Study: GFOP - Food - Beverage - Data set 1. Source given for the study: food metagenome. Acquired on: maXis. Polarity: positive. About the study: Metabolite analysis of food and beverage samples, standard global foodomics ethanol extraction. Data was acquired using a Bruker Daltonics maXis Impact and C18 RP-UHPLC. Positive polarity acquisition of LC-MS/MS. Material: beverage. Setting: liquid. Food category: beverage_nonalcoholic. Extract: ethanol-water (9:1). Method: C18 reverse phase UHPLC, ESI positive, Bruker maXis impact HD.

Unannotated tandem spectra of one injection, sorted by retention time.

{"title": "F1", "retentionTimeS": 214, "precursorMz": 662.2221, "mz": [105.0696, 130.0502, 133.0634, 161.0589, 162.0230, 162.0631, 163.0732, 179.0477, 193.0857, 194.0895, 208.0603, 226.0692, 238.0701, 245.0580, 256.0811, 274.0921, 291.0640, 308.0951, 386.0992, 387.1042, 416.1132, 434.1219, 435.1287, 452.1326, 470.1435, 578.1826, 622.0283, 626.2008], "int": [4, 7, 13, 100, 3, 12, 5, 5, 85, 12, 19, 4, 14, 4, 12, 13, 4, 5, 31, 5, 12, 15, 4, 13, 4, 4, 26, 5]}

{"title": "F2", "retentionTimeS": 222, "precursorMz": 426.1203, "mz": [105.0701, 120.0821, 133.0649, 134.0678, 136.0750, 161.0592, 162.0623, 167.0688, 173.1232, 193.0335, 193.0853, 194.0901, 217.0847, 219.0447, 251.0732, 263.1375, 267.1235, 426.1211], "int": [5, 3, 19, 3, 7, 100, 15, 3, 4, 3, 58, 5, 3, 6, 17, 4, 5, 4]}

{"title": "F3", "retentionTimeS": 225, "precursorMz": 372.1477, "mz": [86.0951, 103.0532, 107.0495, 110.0696, 120.0813, 121.0637, 129.1027, 131.0497, 137.0583, 149.0590, 150.0630, 163.0196, 195.0832, 275.0818], "int": [2, 6, 3, 3, 3, 25, 2, 6, 3, 100, 11, 3, 2, 2]}

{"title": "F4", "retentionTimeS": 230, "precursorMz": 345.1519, "mz": [86.0961, 110.0720, 120.0788, 129.1032, 130.1228, 135.1158, 137.0931, 149.0606, 156.0782, 185.1635, 248.1653, 345.1518], "int": [10, 5, 5, 5, 5, 4, 6, 6, 3, 5, 4, 100]}

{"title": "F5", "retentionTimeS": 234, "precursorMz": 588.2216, "mz": [76.0213, 89.0591, 119.0492, 120.0791, 130.0491, 133.0831, 136.0752, 147.0436, 148.0471, 162.0212, 179.0489, 180.0496, 180.0721, 181.0480, 193.0307, 229.1520, 233.0583, 234.0662, 245.0591, 263.1391, 290.0788, 291.0629, 293.1706, 295.1913, 308.0911, 309.0937, 310.0905, 321.1324], "int": [5, 4, 3, 3, 8, 7, 3, 100, 8, 31, 67, 8, 6, 3, 3, 4, 32, 4, 6, 3, 4, 5, 4, 3, 74, 9, 3, 11]}

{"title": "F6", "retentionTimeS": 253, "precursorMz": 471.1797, "mz": [105.0690, 115.0546, 131.0493, 133.0324, 133.0643, 134.0686, 142.0321, 143.0608, 145.0505, 150.0590, 161.0591, 162.0616, 193.0847, 194.0890, 262.0726, 279.1008, 468.1900, 469.1898], "int": [10, 2, 2, 4, 37, 2, 3, 4, 2, 21, 100, 13, 27, 4, 4, 10, 7, 2]}

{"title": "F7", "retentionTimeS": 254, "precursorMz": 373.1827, "mz": [137.0597, 153.0537, 167.0695, 179.0705, 252.0787, 339.1268, 373.1829], "int": [15, 14, 3, 7, 3, 4, 100]}

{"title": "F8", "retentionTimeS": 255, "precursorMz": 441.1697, "mz": [103.0534, 131.0490, 132.0496, 133.0305, 133.0713, 150.0594, 158.9948, 161.0595, 163.0753, 216.0703, 230.1348, 279.0951, 355.1651, 397.1821, 439.2281, 441.1741], "int": [14, 100, 15, 6, 5, 15, 4, 5, 25, 8, 6, 16, 7, 16, 26, 24]}

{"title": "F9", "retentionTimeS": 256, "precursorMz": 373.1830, "mz": [131.0461, 137.0583, 147.0415, 153.0524, 161.0601, 163.0766, 177.0901, 179.0702, 193.0852, 195.0844, 203.0573, 373.1823], "int": [3, 16, 5, 17, 2, 2, 2, 8, 4, 2, 2, 100]}

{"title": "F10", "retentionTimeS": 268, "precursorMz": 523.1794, "mz": [86.0954, 89.0610, 120.0813, 135.1177, 216.0778, 217.0833, 287.1268, 329.0858, 379.1297, 461.1774, 462.1751, 463.1508, 464.1574, 523.1785], "int": [5, 5, 7, 7, 20, 6, 6, 14, 7, 21, 7, 8, 6, 100]}

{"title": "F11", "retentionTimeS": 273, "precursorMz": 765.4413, "mz": [127.0367, 133.0471, 133.0842, 137.0612, 145.0486, 175.1475, 207.0645, 261.1872, 307.1074, 311.1488, 313.2136, 357.2506, 358.1466, 359.1813, 417.3192, 429.1877, 435.3269, 436.3291, 437.3362, 453.3380, 454.3382, 455.3419, 585.3784, 586.3823, 709.2009, 747.4331, 762.9059], "int": [5, 7, 9, 7, 6, 6, 8, 7, 5, 12, 5, 5, 33, 5, 5, 6, 86, 33, 6, 100, 38, 9, 22, 12, 5, 6, 5]}

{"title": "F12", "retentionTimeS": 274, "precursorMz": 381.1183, "mz": [117.0335, 119.0830, 121.1009, 145.0281, 146.0318, 149.0610, 149.1327, 163.1463, 177.0551, 178.0575, 318.1989, 362.1949], "int": [5, 3, 3, 37, 6, 8, 3, 3, 100, 15, 4, 5]}
